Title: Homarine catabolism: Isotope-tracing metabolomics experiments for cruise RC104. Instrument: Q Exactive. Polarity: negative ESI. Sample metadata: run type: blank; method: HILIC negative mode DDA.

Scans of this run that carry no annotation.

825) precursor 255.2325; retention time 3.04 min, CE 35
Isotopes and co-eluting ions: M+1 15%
255.2327 100

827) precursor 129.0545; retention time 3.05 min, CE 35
59.0126 53
65.0132 100
68.8964 49
68.9017 74
68.9148 54
129.0547 61

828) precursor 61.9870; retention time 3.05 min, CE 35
60.9918 1
61.9871 100
61.9952 42

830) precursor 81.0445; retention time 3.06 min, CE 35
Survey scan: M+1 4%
64.0180 5
65.0133 16
81.0445 100

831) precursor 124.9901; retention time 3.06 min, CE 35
79.9560 2
96.9588 100
124.9902 44

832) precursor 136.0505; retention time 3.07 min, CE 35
63.9613 35
65.0132 20
65.9972 20
66.0087 18
93.0335 20
93.0446 67
109.0395 37
118.0399 69
122.9371 19
136.0508 100

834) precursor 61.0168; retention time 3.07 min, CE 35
60.9918 100

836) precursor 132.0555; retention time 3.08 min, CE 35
59.0843 5
63.9101 6
64.0109 5
64.0180 15
65.0133 12
67.0289 63
77.0132 11
81.0446 11
91.0289 100
92.9999 8
105.0445 32
132.0556 97

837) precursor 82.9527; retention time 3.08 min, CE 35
66.9580 5
82.9529 100

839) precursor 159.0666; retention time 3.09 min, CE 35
65.0133 35
78.9176 100
90.0085 7
91.0289 10
93.0526 12
106.0399 21
115.0752 15
118.0397 16
118.9408 57
119.0476 13
132.0557 36
136.9515 12
141.0182 8
159.0665 51

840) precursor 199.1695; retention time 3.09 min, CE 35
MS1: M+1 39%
76.0280 3
85.0283 4
97.0282 4
121.0198 3
131.1679 3
135.0443 3
137.0962 3
138.1729 3
158.9053 3
199.1697 100

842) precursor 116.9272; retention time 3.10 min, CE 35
99.9245 20
116.9273 100

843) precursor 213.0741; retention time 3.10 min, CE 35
63.9612 10
64.9690 21
92.0493 3
93.0527 3
136.0427 2
137.0462 2
141.0005 3
142.0040 4
147.0998 7
148.1122 1
149.1154 12
156.0114 2
157.0153 2
213.0779 100

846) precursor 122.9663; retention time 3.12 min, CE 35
56.9945 56
58.0285 10
59.0211 8
59.9840 21
64.0180 11
65.0133 12
72.0515 9
81.0445 100
82.0285 20
82.9527 11
94.0085 10

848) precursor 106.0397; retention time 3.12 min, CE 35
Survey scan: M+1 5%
59.9953 2
64.0180 11
65.0133 16
79.0289 1
106.0398 100

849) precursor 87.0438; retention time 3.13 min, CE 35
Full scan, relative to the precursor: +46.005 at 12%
69.2179 2
72.1671 2
75.4319 2
87.0439 100

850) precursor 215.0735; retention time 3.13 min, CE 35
65.9570 13
66.9648 24
85.0282 17
92.0492 3
93.0527 4
112.0154 3
138.0386 3
142.9962 3
143.9997 5
144.0079 5
147.0997 8
149.1154 13
159.0105 3
215.0735 100

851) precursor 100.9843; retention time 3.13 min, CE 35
56.9946 100
58.0286 25
60.9919 32
61.0574 11
74.9926 26
78.9889 15
84.9500 21
91.9797 12

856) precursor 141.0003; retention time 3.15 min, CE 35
53.9068 5
61.0190 5
63.9613 29
74.9926 100
88.9585 5
93.0333 7
97.0476 5
107.8937 5
141.0007 28

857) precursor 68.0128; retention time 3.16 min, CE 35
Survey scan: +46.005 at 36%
50.0024 35
53.2562 2
53.6542 2
56.5478 2
59.7212 1
64.3351 2
65.9973 3
66.3269 2
66.3459 2
68.0129 100

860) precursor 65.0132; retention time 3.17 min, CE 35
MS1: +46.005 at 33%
52.9758 1
59.4496 1
65.0133 100

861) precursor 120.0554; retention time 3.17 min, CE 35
51.9134 2
65.9972 4
79.9562 3
120.0555 100

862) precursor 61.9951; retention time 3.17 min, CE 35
60.9919 1
61.9871 100
61.9952 43

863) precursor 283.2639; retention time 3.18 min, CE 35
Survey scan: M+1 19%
283.2641 100

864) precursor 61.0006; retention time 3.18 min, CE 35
60.9918 100

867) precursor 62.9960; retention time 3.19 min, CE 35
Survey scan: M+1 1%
60.9919 1
62.9961 100

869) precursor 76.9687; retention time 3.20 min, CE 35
59.9660 3
59.9840 3
76.9688 100

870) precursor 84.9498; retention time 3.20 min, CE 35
68.9550 5
84.9499 100

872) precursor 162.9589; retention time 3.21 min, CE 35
56.9945 100
82.0398 3
118.9913 3
121.0508 15
122.9664 40
135.0438 3
136.0504 3
140.9770 26
162.9592 9

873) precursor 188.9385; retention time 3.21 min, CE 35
56.9946 86
59.9841 12
71.0126 2
82.9529 5
83.0489 3
105.0145 2
106.0399 3
147.0665 2
162.9595 4
188.9386 100

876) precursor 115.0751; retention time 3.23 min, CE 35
71.0124 9
71.0489 11
73.0394 8
97.9300 52
115.0752 100

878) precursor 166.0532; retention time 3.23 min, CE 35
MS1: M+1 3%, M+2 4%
79.9561 48
80.9639 4
166.0534 100

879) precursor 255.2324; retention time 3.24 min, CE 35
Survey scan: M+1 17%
255.2327 100

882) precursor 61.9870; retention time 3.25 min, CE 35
60.9918 1
61.9871 100
61.9952 46

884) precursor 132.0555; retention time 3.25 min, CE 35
65.0133 13
67.0289 76
77.0132 8
81.0445 17
91.0288 100
92.9999 9
105.0447 30
132.0555 92

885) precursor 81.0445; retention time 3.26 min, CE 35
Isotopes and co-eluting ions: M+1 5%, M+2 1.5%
64.0180 6
65.0133 19
81.0445 100

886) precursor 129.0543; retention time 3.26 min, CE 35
65.0133 100
68.9324 95
129.0544 82

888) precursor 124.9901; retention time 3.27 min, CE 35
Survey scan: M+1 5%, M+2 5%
79.9561 3
96.9588 100
124.9902 45

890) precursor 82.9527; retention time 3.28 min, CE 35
66.9580 6
82.9528 100

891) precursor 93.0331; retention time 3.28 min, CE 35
65.0133 2
65.0383 1
65.9972 2
73.0103 4
74.9894 2
76.9863 1
93.0333 100

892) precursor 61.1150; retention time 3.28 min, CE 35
60.9918 100

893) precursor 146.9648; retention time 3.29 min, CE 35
61.9871 100
70.0766 2
105.0446 5
116.9270 3
119.0239 6

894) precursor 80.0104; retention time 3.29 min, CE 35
61.9693 77
63.9612 100
69.0747 65

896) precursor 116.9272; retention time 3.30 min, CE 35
99.9245 19
116.9273 100

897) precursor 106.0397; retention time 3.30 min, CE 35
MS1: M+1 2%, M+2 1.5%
59.9952 2
64.0180 11
65.0133 14
79.0289 1
106.0398 100

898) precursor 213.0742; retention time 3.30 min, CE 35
63.9612 9
64.9690 20
65.9684 2
92.0493 2
93.0526 3
136.0427 3
137.0461 2
141.0006 4
142.0041 4
147.0998 7
148.1123 2
149.1155 12
157.0151 2
213.0779 100

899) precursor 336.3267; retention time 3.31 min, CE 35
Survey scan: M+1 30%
55.0722 2
58.0286 6
78.9506 2
81.9810 2
153.8645 2
158.8559 2
184.2215 2
206.7862 3
209.1161 2
215.9911 2
223.0123 3
336.3271 100

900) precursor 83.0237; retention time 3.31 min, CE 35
66.9579 28
83.0238 100

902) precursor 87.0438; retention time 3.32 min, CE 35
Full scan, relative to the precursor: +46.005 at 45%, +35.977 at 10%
69.4178 1
72.5887 1
72.6676 1
79.3913 1
87.0439 100

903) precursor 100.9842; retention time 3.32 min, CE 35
56.9945 100
58.0286 18
60.9919 46
74.9925 36
84.9498 20
98.8711 16

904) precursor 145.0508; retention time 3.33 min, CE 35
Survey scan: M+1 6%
56.9947 7
77.0133 10
100.9246 10
118.0398 100
126.8823 8
145.0509 40

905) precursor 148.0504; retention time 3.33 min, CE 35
65.9972 22
79.0204 21
92.0492 100
132.9287 20
146.0963 90
148.0505 64

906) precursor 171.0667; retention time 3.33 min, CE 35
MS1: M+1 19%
65.0132 20
66.0801 7
83.0489 15
96.9588 54
105.0446 15
106.0397 8
113.1279 7
127.0752 20
127.1116 11
129.0448 8
130.0399 12
144.0559 27
153.0543 8
171.0662 100

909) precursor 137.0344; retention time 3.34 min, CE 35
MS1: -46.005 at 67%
53.0475 3
65.9972 8
66.0335 4
93.0445 100
137.0347 28

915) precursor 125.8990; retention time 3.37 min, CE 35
59.0455 4
60.9954 3
72.1021 3
96.9589 6
97.9582 3
125.8986 100

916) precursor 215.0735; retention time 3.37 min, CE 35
65.9570 9
66.9648 21
85.0283 28
92.0494 3
93.0527 4
112.0154 4
113.0232 2
142.9964 4
143.9997 5
144.0079 3
147.0999 7
149.1156 13
159.0108 2
215.0736 100

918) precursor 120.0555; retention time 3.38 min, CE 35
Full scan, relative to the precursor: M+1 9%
61.9873 4
65.0133 4
79.9562 8
93.0333 5
120.0556 100

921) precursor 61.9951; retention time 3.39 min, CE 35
60.9919 1
61.9871 100
61.9952 45

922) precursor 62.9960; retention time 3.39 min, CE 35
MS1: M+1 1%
60.9919 1
62.9961 100

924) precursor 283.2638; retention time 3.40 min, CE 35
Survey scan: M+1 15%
283.2639 100

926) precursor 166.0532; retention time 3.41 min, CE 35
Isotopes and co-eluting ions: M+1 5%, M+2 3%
79.9561 47
80.9639 4
166.0534 100

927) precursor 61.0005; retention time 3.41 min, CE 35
60.9918 100

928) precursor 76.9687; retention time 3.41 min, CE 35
59.9661 3
59.9840 1
76.9688 100

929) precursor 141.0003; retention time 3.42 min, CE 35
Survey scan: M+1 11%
56.9125 4
63.9612 41
74.9925 100
98.9688 6
141.0005 34

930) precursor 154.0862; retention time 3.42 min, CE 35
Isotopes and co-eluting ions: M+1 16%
66.0085 5
66.0336 4
95.0992 3
109.0281 3
127.0751 4
154.0864 100

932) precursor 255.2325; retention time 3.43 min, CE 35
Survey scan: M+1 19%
255.2328 100

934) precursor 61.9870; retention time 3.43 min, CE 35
60.9919 1
61.9871 100
61.9952 44

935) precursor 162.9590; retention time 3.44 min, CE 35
56.9946 100
65.0133 3
81.0445 3
82.0397 6
95.0603 2
100.9846 2
121.0396 3
121.0508 25
122.9664 48
135.0442 3
136.0506 4
140.9771 32
162.9593 9

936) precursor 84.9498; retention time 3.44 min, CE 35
68.9550 5
84.9499 100

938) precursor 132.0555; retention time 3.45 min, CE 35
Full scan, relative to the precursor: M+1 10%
63.9782 8
65.0133 25
67.0289 75
77.0133 13
78.0084 8
81.0446 23
91.0289 100
93.0002 18
105.0447 31
132.0556 96

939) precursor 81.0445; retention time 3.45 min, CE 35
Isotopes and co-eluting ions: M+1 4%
64.0180 6
65.0133 18
81.0445 100

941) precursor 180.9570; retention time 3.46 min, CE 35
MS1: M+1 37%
51.9359 3
56.0865 3
61.9871 3
74.9926 100
78.8957 3
78.9577 8
100.0392 3
126.9592 3
137.0234 8
140.9645 51
143.0755 3
155.8354 3
158.9752 15
180.9571 7

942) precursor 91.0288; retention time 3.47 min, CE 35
50.0024 21
59.0126 3
59.9660 9
64.0180 5
65.0133 3
74.9895 61
75.9610 8
91.0289 100

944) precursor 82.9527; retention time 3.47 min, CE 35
66.9580 5
82.9529 100

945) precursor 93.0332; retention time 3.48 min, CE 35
65.0133 3
65.0384 1
65.9973 2
66.0337 1
73.0103 5
74.9896 1
75.9609 1
76.9864 1
78.8995 1
93.0333 100

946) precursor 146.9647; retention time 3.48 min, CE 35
58.0093 2
61.9871 100
78.8937 2
85.9683 2
105.0445 6
106.0394 3
119.0239 5
120.0553 3
126.8280 2

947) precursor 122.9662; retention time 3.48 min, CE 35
56.9946 61
58.0286 19
59.9841 13
60.9918 14
65.0132 14
76.1102 10
79.0287 10
79.9561 31
81.0446 100
82.0286 26
109.0118 9

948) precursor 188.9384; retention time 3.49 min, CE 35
56.9945 85
59.9840 15
71.0126 4
79.9561 2
80.0104 2
82.9529 5
83.0489 7
91.0288 2
106.0397 3
147.0666 3
162.0668 2
162.9591 3
188.9385 100

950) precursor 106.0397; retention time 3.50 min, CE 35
55.9859 1
59.9952 3
64.0180 10
64.9034 1
65.0133 16
79.8697 1
79.8872 1
106.0398 100

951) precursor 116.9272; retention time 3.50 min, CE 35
99.9246 19
116.9273 100

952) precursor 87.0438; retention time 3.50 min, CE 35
67.0787 1
69.0335 1
78.9556 1
87.0439 100

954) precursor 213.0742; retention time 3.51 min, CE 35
63.9612 10
64.9690 21
92.0493 3
93.0526 4
136.0427 3
137.0463 1
141.0004 3
142.0040 5
147.0998 7
148.1121 2
149.1154 12
156.0114 1
157.0151 2
213.0779 100

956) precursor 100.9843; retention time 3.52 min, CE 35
55.0484 13
56.9946 100
58.0285 23
60.9918 58
76.0274 13
84.9496 17

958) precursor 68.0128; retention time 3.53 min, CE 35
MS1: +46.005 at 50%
50.0024 34
58.1670 1
59.4811 2
62.5319 2
65.9972 2
66.1263 2
66.2198 2
68.0129 100

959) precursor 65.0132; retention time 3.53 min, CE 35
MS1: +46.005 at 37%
64.0054 2
64.9690 2
65.0133 100

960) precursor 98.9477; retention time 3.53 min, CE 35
57.0333 1
82.9529 2
98.9478 100

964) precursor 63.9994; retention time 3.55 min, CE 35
53.3050 3
54.1178 3
59.1850 2
61.1390 2
63.9994 100

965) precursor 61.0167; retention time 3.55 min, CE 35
60.9919 100

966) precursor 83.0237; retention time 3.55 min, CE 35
66.9580 32
83.0238 100

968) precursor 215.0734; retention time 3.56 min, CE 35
65.9570 13
66.9648 23
85.0282 44
92.0493 3
93.0527 4
112.0154 7
113.0231 5
138.0387 3
142.9963 3
143.9997 5
144.0081 4
147.0999 8
149.1155 14
215.0736 100

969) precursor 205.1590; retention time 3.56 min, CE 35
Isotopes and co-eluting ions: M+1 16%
56.9945 6
59.9840 1
166.0534 3
205.1592 100
